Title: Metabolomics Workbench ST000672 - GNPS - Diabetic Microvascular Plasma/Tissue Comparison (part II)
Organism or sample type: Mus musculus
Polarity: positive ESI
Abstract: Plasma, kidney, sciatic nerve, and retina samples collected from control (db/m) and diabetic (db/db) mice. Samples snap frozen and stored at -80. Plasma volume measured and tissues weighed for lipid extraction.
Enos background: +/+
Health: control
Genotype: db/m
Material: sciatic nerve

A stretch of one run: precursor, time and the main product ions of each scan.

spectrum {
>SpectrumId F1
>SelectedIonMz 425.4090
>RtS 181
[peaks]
57.0424(5)
59.0619(5)
84.0828(4)
88.1149(9)
89.0574(7)
100.1130(54)
111.0464(7)
133.0917(5)
143.1800(3)
237.1394(22)
238.1729(47)
239.1532(37)
240.1647(15)
251.1542(15)
323.2296(17)
324.2244(100)
324.2463(9)
326.2780(4)
326.3094(72)
338.1783(13)
338.2134(17)
342.2499(13)
408.3456(29)
}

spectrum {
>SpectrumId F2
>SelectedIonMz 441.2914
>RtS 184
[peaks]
88.1120(7)
100.1121(4)
323.2245(100)
381.1849(19)
381.2625(59)
406.3729(17)
424.3932(14)
}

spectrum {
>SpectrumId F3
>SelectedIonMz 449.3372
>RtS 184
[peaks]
59.0625(45)
102.1289(3)
104.9894(5)
348.1909(4)
365.1993(2)
367.2663(3)
367.2828(23)
367.3062(4)
376.3170(2)
389.2560(42)
407.2725(4)
414.3197(5)
431.3466(5)
449.3370(100)
}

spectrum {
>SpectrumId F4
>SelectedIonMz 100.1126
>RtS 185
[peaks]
53.0439(5)
54.8931(2)
55.0580(84)
83.0873(76)
100.1141(100)
}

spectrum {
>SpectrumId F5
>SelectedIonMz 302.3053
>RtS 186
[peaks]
59.0602(2)
59.0651(3)
88.1147(8)
267.1918(16)
285.1387(6)
285.1541(4)
285.1707(4)
285.2840(6)
302.3086(100)
}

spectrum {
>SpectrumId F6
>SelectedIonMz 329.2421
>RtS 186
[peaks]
80.9697(1)
98.9849(20)
174.9934(7)
176.9873(6)
177.0007(2)
251.0007(5)
252.9956(5)
253.0039(4)
253.0200(1)
311.3074(1)
312.1946(1)
329.2424(100)
}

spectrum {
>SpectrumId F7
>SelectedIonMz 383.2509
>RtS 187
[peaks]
323.2254(100)
341.2366(3)
383.2510(22)
}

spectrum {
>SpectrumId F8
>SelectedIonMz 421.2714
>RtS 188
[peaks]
113.0009(19)
143.1513(9)
169.0202(9)
169.0314(15)
186.1355(7)
256.9946(8)
309.2177(32)
310.0562(38)
313.0020(9)
314.0088(28)
321.1296(17)
326.0401(46)
332.2545(22)
337.1800(4)
338.1150(18)
338.1760(27)
338.2058(35)
339.2056(100)
356.0852(14)
363.1835(5)
421.2669(22)
}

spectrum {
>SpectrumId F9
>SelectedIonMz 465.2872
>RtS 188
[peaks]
323.2245(26)
405.2286(100)
418.3596(12)
447.3184(3)
448.1277(2)
448.3481(4)
465.2929(7)
}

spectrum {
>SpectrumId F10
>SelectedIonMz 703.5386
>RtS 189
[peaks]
86.0962(1)
184.0717(32)
309.2112(5)
413.2676(4)
419.2723(3)
605.4726(2)
629.4307(4)
629.4422(4)
630.4471(11)
644.4391(2)
667.5095(17)
668.5557(1)
685.5444(1)
686.4131(1)
703.5416(100)
}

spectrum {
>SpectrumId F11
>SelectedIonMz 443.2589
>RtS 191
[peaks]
123.1140(2)
309.2101(18)
323.2237(82)
341.2353(3)
383.2475(13)
383.2764(8)
425.3787(7)
443.2549(100)
}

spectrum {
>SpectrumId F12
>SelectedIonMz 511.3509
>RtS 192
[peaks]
59.0639(15)
370.3346(9)
511.3505(100)
}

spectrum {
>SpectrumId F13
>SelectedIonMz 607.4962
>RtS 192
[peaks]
323.2262(100)
487.2191(4)
547.2563(3)
547.2802(3)
563.2438(3)
607.4901(76)
}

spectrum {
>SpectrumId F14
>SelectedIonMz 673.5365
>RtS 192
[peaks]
329.2424(100)
367.2683(6)
367.2832(12)
389.2670(11)
613.4890(10)
613.5097(11)
631.5004(3)
673.5322(64)
}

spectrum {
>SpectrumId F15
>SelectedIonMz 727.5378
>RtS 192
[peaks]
309.2108(12)
323.2257(12)
383.2473(4)
443.2679(13)
607.4950(15)
667.5152(100)
727.5453(9)
}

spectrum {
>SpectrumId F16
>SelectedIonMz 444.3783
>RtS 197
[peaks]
59.0633(21)
88.1112(3)
185.1233(1)
310.2142(5)
311.2919(3)
315.1822(10)
324.2303(8)
384.2491(5)
427.2993(6)
427.3128(2)
444.3813(100)
}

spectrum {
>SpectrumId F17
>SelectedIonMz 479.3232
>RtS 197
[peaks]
59.0631(14)
88.0780(3)
88.1134(100)
89.1175(21)
358.9489(2)
418.9555(3)
479.3255(53)
}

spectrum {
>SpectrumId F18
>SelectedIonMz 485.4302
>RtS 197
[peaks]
55.0651(5)
83.0857(5)
100.1133(47)
298.3015(9)
319.1423(7)
323.2274(4)
324.2316(11)
384.2511(6)
444.2488(20)
485.4263(100)
}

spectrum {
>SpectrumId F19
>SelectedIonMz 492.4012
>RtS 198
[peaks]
100.1110(3)
102.1281(100)
125.0009(3)
163.0181(6)
251.0472(2)
307.1081(9)
325.2199(5)
363.1714(19)
376.2011(2)
419.2345(13)
419.2661(2)
433.2539(6)
433.2823(5)
434.2710(2)
434.2884(15)
475.2873(27)
492.4057(76)
}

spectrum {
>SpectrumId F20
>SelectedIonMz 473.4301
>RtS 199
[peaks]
88.0765(2)
88.1133(71)
295.1934(2)
301.1391(3)
353.2305(6)
413.2049(4)
413.2650(72)
414.2728(5)
415.2775(3)
473.4314(100)
}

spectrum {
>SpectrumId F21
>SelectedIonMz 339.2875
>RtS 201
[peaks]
84.0824(3)
88.1136(4)
95.0907(1)
98.9748(9)
100.1164(1)
102.1280(7)
111.0783(1)
114.9605(3)
142.1212(1)
155.0771(3)
158.9958(26)
159.0361(4)
174.9395(1)
176.9694(4)
180.9774(3)
192.1084(1)
196.9371(1)
210.1566(2)
218.9554(2)
219.0157(15)
219.0529(7)
227.0795(1)
233.1643(2)
238.1227(4)
238.1465(4)
256.1390(2)
256.1623(4)
256.9660(17)
257.2679(2)
278.9398(1)
278.9550(4)
278.9910(2)
279.0276(1)
279.0487(7)
279.0931(3)
339.2845(100)
}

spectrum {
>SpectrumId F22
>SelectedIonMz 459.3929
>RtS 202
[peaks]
59.0630(100)
69.0591(7)
88.1135(12)
123.0397(7)
132.1342(12)
137.0595(5)
189.1668(14)
249.1281(10)
256.9590(10)
278.9457(14)
321.2149(19)
329.1519(4)
338.9821(23)
399.1987(17)
399.2672(17)
399.2971(21)
399.3312(17)
418.2830(13)
441.1728(13)
}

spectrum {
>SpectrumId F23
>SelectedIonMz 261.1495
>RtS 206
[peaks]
98.9764(100)
99.9781(33)
140.0014(6)
158.9982(10)
159.0279(13)
159.0339(14)
159.0396(10)
160.0003(5)
178.0647(3)
201.0663(11)
219.1015(4)
219.9777(11)
}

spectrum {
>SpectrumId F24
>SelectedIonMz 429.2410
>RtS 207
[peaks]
59.0705(1)
85.0281(2)
88.1150(7)
102.1239(3)
309.0111(5)
368.9124(1)
429.2363(100)
}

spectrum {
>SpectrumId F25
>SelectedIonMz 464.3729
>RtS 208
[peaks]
74.0975(18)
404.0833(6)
423.3204(88)
423.3538(5)
429.0824(3)
441.3250(3)
446.2988(9)
464.3792(100)
}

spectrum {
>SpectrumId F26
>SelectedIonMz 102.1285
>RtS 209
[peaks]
58.0696(2)
59.9119(1)
60.0475(39)
60.0847(31)
74.0999(1)
102.1290(100)
}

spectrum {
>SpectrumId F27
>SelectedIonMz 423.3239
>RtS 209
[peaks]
59.0641(1)
84.0788(4)
123.1165(11)
214.9894(19)
406.3932(10)
423.3225(100)
}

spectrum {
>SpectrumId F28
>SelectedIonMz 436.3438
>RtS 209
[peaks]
71.0887(2)
113.1318(1)
149.0239(38)
167.0359(6)
261.1512(2)
279.1645(8)
332.0811(1)
391.2809(47)
401.3425(6)
436.3405(100)
}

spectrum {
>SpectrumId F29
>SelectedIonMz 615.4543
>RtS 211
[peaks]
89.0560(15)
177.1214(12)
225.0845(28)
225.1565(14)
413.2575(100)
490.0738(68)
553.2061(43)
571.2809(44)
571.3063(11)
606.9429(97)
607.4429(45)
}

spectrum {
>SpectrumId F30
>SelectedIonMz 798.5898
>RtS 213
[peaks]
113.1328(2)
149.0228(21)
167.0330(6)
261.1473(3)
279.1593(9)
391.2835(100)
408.3104(3)
798.5825(21)
}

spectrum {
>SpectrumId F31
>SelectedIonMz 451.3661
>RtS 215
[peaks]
58.0703(3)
59.0632(100)
60.0585(8)
60.0672(12)
60.0828(29)
84.0778(4)
88.1156(16)
89.1139(5)
149.0247(26)
262.1493(5)
286.9227(5)
308.1575(8)
308.1984(10)
331.0331(5)
356.0062(11)
364.2446(22)
368.1884(21)
370.0513(6)
391.0045(24)
391.0895(11)
391.1035(9)
391.1579(11)
391.2751(6)
392.2806(49)
392.3256(11)
409.2329(6)
410.2343(3)
416.1228(6)
433.3140(3)
}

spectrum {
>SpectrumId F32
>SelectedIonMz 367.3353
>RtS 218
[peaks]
88.1150(16)
89.1173(4)
102.1253(4)
114.9547(3)
117.0731(3)
131.0873(4)
133.1031(3)
145.0957(5)
147.1161(4)
157.0034(3)
159.1184(6)
161.1404(2)
163.1479(2)
173.1367(10)
201.0496(4)
202.0495(3)
213.1613(3)
227.1775(3)
238.1598(2)
241.1982(3)
263.0171(9)
279.0948(7)
280.0951(46)
280.1673(4)
280.1813(2)
280.1995(6)
283.1781(5)
284.1729(4)
287.2682(2)
306.9989(2)
307.1548(2)
307.1869(2)
309.1852(3)
323.1404(3)
325.1644(6)
367.3366(100)
}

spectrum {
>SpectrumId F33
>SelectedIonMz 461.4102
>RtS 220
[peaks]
123.1144(4)
303.1758(2)
322.2776(5)
388.3122(12)
388.3275(21)
461.4123(100)
}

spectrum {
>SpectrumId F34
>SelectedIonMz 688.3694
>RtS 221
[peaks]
133.0929(51)
431.2303(82)
503.2987(100)
671.3321(39)
671.3614(13)
671.5034(58)
}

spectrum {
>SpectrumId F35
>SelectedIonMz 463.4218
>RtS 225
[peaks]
84.0841(1)
88.1138(4)
123.1197(2)
336.1609(1)
342.0187(7)
362.3541(3)
367.3402(2)
380.2116(11)
390.3241(19)
430.0823(11)
446.1042(2)
446.1245(11)
446.3755(8)
463.4249(100)
}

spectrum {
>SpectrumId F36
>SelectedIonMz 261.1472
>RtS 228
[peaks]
54.9910(2)
82.9994(5)
88.1178(2)
96.9999(2)
98.9765(100)
99.9775(21)
101.9554(3)
140.0021(23)
140.9648(7)
141.0039(9)
141.0116(4)
141.0358(2)
141.0467(11)
158.9941(18)
159.0339(20)
159.0478(2)
160.0010(21)
160.0349(19)
198.9902(3)
200.0649(3)
201.0109(3)
201.0257(6)
201.0567(8)
201.0970(9)
215.1065(3)
219.1279(13)
242.9578(3)
243.2065(3)
244.0745(3)
244.1246(3)
}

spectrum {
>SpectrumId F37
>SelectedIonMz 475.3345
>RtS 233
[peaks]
251.0488(30)
258.1840(100)
295.2025(2)
307.1144(11)
308.9500(9)
336.2838(7)
336.2916(12)
342.3115(9)
363.1689(19)
392.1498(10)
402.3246(26)
402.3556(13)
415.1678(5)
419.2196(3)
419.2398(9)
475.3398(34)
}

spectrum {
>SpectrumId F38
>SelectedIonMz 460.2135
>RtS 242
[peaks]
88.1152(8)
91.0559(6)
119.0872(32)
215.0534(5)
337.0315(7)
425.3873(5)
460.2117(100)
}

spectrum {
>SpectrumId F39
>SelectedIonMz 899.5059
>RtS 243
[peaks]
839.4696(3)
885.3828(3)
890.3307(4)
891.3704(100)
891.4268(3)
892.3597(7)
892.3900(9)
892.4187(4)
}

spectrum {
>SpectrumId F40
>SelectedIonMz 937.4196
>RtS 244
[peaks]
689.2358(2)
767.2999(3)
807.3198(4)
885.3642(100)
886.3714(22)
902.3894(21)
903.3958(2)
907.3327(5)
}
